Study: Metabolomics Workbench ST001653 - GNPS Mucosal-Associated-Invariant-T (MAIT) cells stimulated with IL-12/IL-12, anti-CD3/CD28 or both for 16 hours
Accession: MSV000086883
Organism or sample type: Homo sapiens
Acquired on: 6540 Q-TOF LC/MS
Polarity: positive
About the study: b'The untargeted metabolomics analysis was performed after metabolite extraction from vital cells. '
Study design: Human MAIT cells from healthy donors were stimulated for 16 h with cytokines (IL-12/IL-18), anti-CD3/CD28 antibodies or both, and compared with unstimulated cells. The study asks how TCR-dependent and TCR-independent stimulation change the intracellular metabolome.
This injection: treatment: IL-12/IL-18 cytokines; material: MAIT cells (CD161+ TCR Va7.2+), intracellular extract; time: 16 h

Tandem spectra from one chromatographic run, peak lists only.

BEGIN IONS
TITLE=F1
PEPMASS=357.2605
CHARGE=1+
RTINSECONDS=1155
85.0997 9
90.9771 27
91.0537 100
119.0835 9
162.0094 10
167.0611 3
220.9308 9
222.9325 9
232.9025 5
240.2666 4
255.2520 7
257.1009 11
263.1566 7
268.3012 31
288.9206 6
297.2795 9
317.2247 3
317.6968 4
326.1665 2
357.2603 69
END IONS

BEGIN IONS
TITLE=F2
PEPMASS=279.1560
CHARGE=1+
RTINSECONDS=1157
65.0386 3
149.0233 100
149.0878 2
150.0261 11
151.0271 2
END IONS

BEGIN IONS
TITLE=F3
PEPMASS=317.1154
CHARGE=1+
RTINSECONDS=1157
60.0816 66
101.1166 10
127.9560 21
176.9648 40
204.9940 16
226.1786 6
239.1327 39
239.1736 7
256.2676 44
256.3167 4
274.2491 36
274.2976 3
274.8770 22
276.0608 20
276.1070 3
284.7002 36
298.2110 14
299.3102 100
END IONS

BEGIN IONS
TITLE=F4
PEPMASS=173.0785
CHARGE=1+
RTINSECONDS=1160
92.9498 63
92.9890 3
93.0563 43
93.0992 3
100.9313 38
115.0080 56
115.0375 8
146.0851 100
146.1368 7
147.0901 80
147.1428 5
160.0921 29
END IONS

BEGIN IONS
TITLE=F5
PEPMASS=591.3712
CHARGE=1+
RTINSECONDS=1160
89.0599 11
96.0196 16
156.9446 3
204.1469 4
241.1530 2
253.8731 6
260.8885 6
275.1272 4
278.1833 9
301.1334 8
302.8059 5
313.6682 3
323.4032 3
333.1566 2
346.2613 4
350.2851 3
454.7495 5
477.2530 9
489.3869 2
501.7292 7
525.3661 4
533.3069 3
534.3224 4
535.2473 6
546.3572 4
556.3000 5
569.9908 3
591.3712 100
END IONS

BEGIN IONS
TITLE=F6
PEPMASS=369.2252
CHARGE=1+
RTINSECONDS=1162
67.0539 6
90.9767 4
96.9204 2
117.0668 8
129.0565 7
136.0598 6
166.0946 5
178.9392 6
219.2738 2
268.2614 21
272.9021 1
283.2620 35
283.3152 2
284.8641 2
301.1382 36
301.6702 1
301.7204 1
302.1395 6
302.1741 3
310.3096 38
310.7100 4
311.2788 6
311.3094 7
311.7040 1
339.2221 4
351.2853 5
354.3364 1
369.2254 100
END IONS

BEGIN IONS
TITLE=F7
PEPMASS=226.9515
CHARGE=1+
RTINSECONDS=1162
60.0434 20
82.0142 17
90.9767 100
91.0175 4
99.9732 6
100.9560 8
107.0610 7
136.8706 5
END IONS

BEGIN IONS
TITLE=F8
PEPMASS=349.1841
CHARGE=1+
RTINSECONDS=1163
71.0847 9
85.0986 4
90.9776 15
91.0024 2
91.0192 1
115.0041 2
135.0958 7
147.0137 7
149.0575 8
149.0818 1
149.9068 1
152.9464 8
172.9571 1
184.8874 4
196.1400 1
218.9984 9
231.0975 5
263.1248 5
265.1719 7
286.9879 2
291.2257 4
293.1746 5
310.3239 5
319.2239 7
333.2236 6
334.3532 4
349.1838 100
END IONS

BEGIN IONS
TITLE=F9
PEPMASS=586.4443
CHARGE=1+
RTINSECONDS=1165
68.9943 8
80.9474 8
184.0671 4
193.0486 6
199.1696 14
205.1055 5
270.2776 48
271.2835 6
289.1375 5
302.1419 7
310.1709 4
311.2352 9
382.8358 3
383.1827 9
400.3037 4
443.1345 3
473.2824 6
473.9023 3
485.3115 3
498.7437 6
512.3632 6
519.8112 6
520.2631 7
529.3231 9
548.2161 7
565.7039 4
566.9623 3
586.4419 100
END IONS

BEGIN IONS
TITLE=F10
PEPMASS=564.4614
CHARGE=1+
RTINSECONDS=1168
226.9507 94
233.0689 8
261.8797 8
270.2776 47
272.2817 11
275.1200 7
276.8707 7
283.2328 21
289.1503 41
292.9255 14
301.1457 23
307.1275 10
345.1765 14
355.2239 14
362.9254 7
371.2205 9
391.1291 12
413.0353 8
425.3078 8
430.9066 12
431.8930 9
433.9154 10
495.0603 9
516.4713 16
523.1724 10
532.0992 8
535.3104 7
564.4600 100
END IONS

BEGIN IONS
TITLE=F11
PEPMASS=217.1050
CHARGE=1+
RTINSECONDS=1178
90.9774 26
98.0572 67
98.0963 4
121.0119 40
121.0506 4
143.0717 44
143.1248 3
156.0916 8
162.1785 10
174.1828 22
217.1038 100
END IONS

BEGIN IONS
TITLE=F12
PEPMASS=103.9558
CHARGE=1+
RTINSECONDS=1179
60.0798 100
60.1454 3
92.1517 5
93.4035 15
93.4285 3
END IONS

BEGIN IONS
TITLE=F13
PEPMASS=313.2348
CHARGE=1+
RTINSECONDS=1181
62.0583 12
62.0819 1
106.0854 16
111.0436 11
111.0979 1
130.1578 3
158.8902 11
158.9241 2
177.9183 10
194.8853 5
211.9538 8
236.1549 2
283.1277 7
298.2762 6
298.3342 1
308.9461 1
313.2350 100
END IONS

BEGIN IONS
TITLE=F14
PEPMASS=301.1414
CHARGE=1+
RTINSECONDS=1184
72.0433 33
72.0788 3
90.0623 45
90.0926 6
90.1059 3
96.9368 30
113.0585 100
122.0768 15
123.1166 95
123.1626 8
131.0688 37
131.1008 3
139.0415 62
139.0733 8
139.0899 4
160.1254 40
170.1581 4
186.9090 18
256.2580 31
256.3111 3
END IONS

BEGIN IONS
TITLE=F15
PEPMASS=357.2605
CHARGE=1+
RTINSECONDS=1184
62.9802 10
88.0211 5
90.9749 14
91.0045 2
91.0545 6
91.0743 12
94.0746 17
123.9118 3
145.9229 2
180.9789 6
192.1438 6
205.0510 4
230.2439 7
241.2353 9
242.8802 10
242.9119 1
244.0507 3
299.8902 2
314.3075 3
318.1025 11
326.1361 2
327.2251 16
349.0620 3
357.2601 100
END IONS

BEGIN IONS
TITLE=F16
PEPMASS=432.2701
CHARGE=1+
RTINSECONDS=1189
158.9646 2
159.9635 2
173.1292 2
203.0994 2
207.9356 5
207.9753 1
218.8579 1
222.9411 1
224.8842 2
229.1609 1
261.8630 1
292.1204 1
311.1213 2
312.3098 1
321.1333 2
333.2090 2
339.6617 1
343.1342 1
347.8258 1
358.2118 1
358.2649 1
366.2792 1
387.2415 2
389.2307 2
402.0421 1
432.2689 100
END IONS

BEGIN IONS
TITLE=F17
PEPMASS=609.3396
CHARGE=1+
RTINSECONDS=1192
200.9531 1
311.1189 1
408.3191 1
542.7505 1
575.5026 1
609.3399 100
END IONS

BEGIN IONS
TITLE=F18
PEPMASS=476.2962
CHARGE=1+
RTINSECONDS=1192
70.0712 1
74.0584 3
90.9763 1
91.9788 1
120.9857 3
192.9362 1
301.6871 1
307.1848 2
309.2777 2
310.2967 1
311.1241 2
311.2618 1
343.1356 1
364.1740 2
365.1227 1
366.2269 3
371.8026 6
402.2343 1
411.2856 1
431.2678 3
431.9395 1
432.2749 1
445.2881 1
445.8009 3
446.7887 2
447.7569 1
476.2958 100
END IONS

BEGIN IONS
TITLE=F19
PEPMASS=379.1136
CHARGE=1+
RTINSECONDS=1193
71.0843 8
85.0992 7
90.9754 31
139.0751 12
142.9380 82
142.9695 6
143.0536 2
145.1701 2
151.1470 5
165.0861 10
169.0839 6
177.9249 2
184.8896 7
186.2183 3
220.0913 3
305.2465 5
309.0981 9
310.1126 2
311.1255 100
311.2196 3
312.1241 6
312.3636 4
313.1345 2
367.9528 2
END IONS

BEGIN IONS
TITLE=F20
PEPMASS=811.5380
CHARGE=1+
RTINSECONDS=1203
89.0605 1
184.0708 1
226.9512 1
414.0493 1
423.2651 1
527.1904 1
542.0758 1
654.3981 1
697.4918 1
782.4464 1
811.5378 100
END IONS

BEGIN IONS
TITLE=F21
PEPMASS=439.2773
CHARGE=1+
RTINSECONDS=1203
70.0640 1
71.0843 1
89.0571 1
90.9767 1
142.9355 1
169.8976 1
171.0753 1
192.9364 2
212.8812 1
213.1123 1
234.0716 1
253.1232 1
255.8476 1
310.1383 1
310.2072 1
311.2904 1
316.1533 3
316.1914 1
351.3274 1
373.7410 1
385.2644 1
396.8690 1
398.1010 1
439.2773 100
END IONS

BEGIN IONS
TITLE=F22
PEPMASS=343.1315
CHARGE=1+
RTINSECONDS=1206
80.9462 6
80.9560 2
89.0598 21
89.1014 1
90.9761 21
91.0027 3
91.0230 2
129.0897 13
135.1151 17
184.8886 6
186.9073 6
187.1078 19
187.1416 3
209.2082 2
221.1210 12
231.9934 3
240.2330 15
252.1638 22
252.2059 3
279.1973 6
282.2757 11
287.8046 3
294.7948 3
299.1946 10
299.2439 1
312.1088 5
323.8348 2
343.1304 100
END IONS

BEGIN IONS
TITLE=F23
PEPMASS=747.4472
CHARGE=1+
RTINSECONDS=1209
98.0847 2
133.0855 4
343.1299 2
548.3272 2
551.8923 2
555.0274 4
591.4037 3
678.9643 2
679.4604 100
679.5631 3
680.4621 35
681.4655 15
701.4365 3
732.5231 2
747.4497 17
END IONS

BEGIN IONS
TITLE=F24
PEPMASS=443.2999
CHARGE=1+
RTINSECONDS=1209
73.0242 1
89.0582 8
90.9764 6
121.0993 3
150.9909 1
159.1267 1
189.0167 6
196.0555 3
241.1100 2
257.3036 1
262.8811 1
303.0401 1
310.3053 1
323.7904 1
362.1589 1
363.1590 1
371.1747 2
411.2852 1
413.2630 3
417.2580 2
417.4577 1
443.2985 100
END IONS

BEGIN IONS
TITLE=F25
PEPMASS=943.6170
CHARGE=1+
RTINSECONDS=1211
158.9637 1
197.9396 1
355.7761 1
401.9338 1
426.8938 1
455.8476 1
480.8109 1
490.1295 1
551.2762 1
609.0690 2
615.0761 1
663.8737 1
673.9700 1
680.7057 2
721.9373 1
740.6765 1
741.4220 1
752.5616 1
790.6647 1
809.0946 1
809.5251 1
875.4894 1
875.5319 1
943.6159 100
END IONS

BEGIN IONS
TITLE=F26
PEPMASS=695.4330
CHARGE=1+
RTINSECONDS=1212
183.0280 2
205.1161 1
226.9512 4
288.9228 3
343.1266 2
351.2641 1
352.8004 1
354.8881 2
356.2161 2
356.9121 2
411.1169 4
437.2343 1
451.2234 3
454.2639 1
504.0276 2
514.3046 1
551.4031 1
561.2451 1
563.3487 1
591.0090 2
591.3423 1
606.2765 1
618.3577 4
649.5349 1
652.3990 7
666.6450 1
681.4379 1
695.4333 100
END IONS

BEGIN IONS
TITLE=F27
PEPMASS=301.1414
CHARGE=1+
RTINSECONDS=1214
82.9618 25
82.9869 3
83.0830 84
83.1105 4
91.0549 98
91.0993 5
116.1518 5
146.9107 86
146.9442 7
146.9648 4
203.0287 100
203.0858 7
203.1124 4
206.8068 11
217.0481 34
261.0926 37
281.9006 5
301.1415 95
END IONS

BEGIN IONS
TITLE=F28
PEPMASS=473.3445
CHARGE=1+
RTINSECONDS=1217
89.0581 1
90.9756 2
98.1051 2
123.0385 2
208.1767 1
244.1186 2
279.0506 1
289.2878 2
333.1864 1
334.1823 1
367.3598 2
387.1651 1
396.2471 2
411.2880 2
413.2967 1
417.7552 2
430.3611 1
439.2767 7
439.7777 3
440.2761 3
441.2888 1
443.3119 4
447.4126 1
473.3448 100
END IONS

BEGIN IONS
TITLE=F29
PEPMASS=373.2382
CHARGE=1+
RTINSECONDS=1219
90.9757 14
147.1143 13
266.2704 15
294.9345 6
307.1897 25
343.2193 17
359.1867 31
373.2367 100
END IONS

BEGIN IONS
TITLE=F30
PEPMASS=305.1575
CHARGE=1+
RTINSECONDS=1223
71.0850 4
89.0581 3
90.9764 2
106.0716 3
148.9891 2
149.0230 10
206.0991 1
214.2158 1
271.9838 2
279.3365 1
290.9611 1
305.1566 100
END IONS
